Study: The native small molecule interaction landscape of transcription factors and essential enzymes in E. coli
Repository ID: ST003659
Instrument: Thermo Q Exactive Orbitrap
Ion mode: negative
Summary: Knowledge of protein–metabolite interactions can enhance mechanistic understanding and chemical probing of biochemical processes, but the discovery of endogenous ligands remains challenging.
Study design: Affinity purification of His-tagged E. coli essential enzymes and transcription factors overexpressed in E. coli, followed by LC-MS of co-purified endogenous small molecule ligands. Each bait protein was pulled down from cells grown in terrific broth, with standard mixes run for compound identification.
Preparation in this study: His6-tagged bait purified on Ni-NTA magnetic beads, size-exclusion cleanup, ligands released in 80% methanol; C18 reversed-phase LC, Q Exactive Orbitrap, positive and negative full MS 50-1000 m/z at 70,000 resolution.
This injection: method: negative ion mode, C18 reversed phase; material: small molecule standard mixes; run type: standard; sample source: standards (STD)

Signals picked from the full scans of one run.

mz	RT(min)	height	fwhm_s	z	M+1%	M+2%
313.202	4.11	8.7e4	20	-	-	-
229.025	4.11	7.1e4	32	-	-	-
256.191	4.11	5.6e4	5	-	-	-
155.106	4.11	4.9e4	11	-	-	-
385.223	4.11	4.8e4	33	-	-	-
243.066	4.11	4.1e4	13	-	-	-
371.243	4.11	3.3e4	57	-	-	-
373.223	4.11	2.8e4	49	-	-	-
322.116	4.13	1.2e5	10	-	-	-
317.186	4.13	1.1e5	4	-	-	-
205.013	4.13	9.5e4	56	-	-	-
257.201	4.13	7.3e4	5	-	-	-
823.396	4.13	7.3e4	4	-	-	-
907.361	4.13	7.1e4	4	-	-	-
399.238	4.13	7.1e4	25	-	-	-
427.088	4.13	7.0e4	106	-	-	-
703.398	4.13	6.9e4	4	-	-	-
470.102	4.13	6.0e4	5	-	-	-
234.025	4.13	5.9e4	86	-	-	-
503.153	4.13	5.6e4	6	-	-	-
220.026	4.13	5.5e4	8	-	-	-
627.094	4.13	5.4e4	4	-	-	-
489.105	4.13	5.4e4	8	-	-	-
313.970	4.13	4.2e4	5	-	-	-
671.128	4.13	4.1e4	4	-	-	-
339.217	4.13	4.0e4	13	-	-	-
301.166	4.13	4.0e4	83	-	-	-
419.106	4.13	3.9e4	6	-	-	-
621.144	4.13	3.7e4	4	-	-	-
165.091	4.13	3.5e4	5	-	-	-
487.254	4.13	3.3e4	35	-	-	-
174.023	4.13	3.3e4	34	-	-	-
223.006	4.13	3.0e4	10	-	-	-
561.291	4.13	3.0e4	17	-	-	-
399.202	4.13	2.7e4	46	-	-	-
244.954	4.13	2.7e4	15	-	-	-
179.014	4.13	2.6e4	21	-	-	-
403.270	4.13	2.5e4	10	-	-	-
469.243	4.13	2.4e4	10	-	-	-
327.144	4.13	2.2e4	37	-	-	-
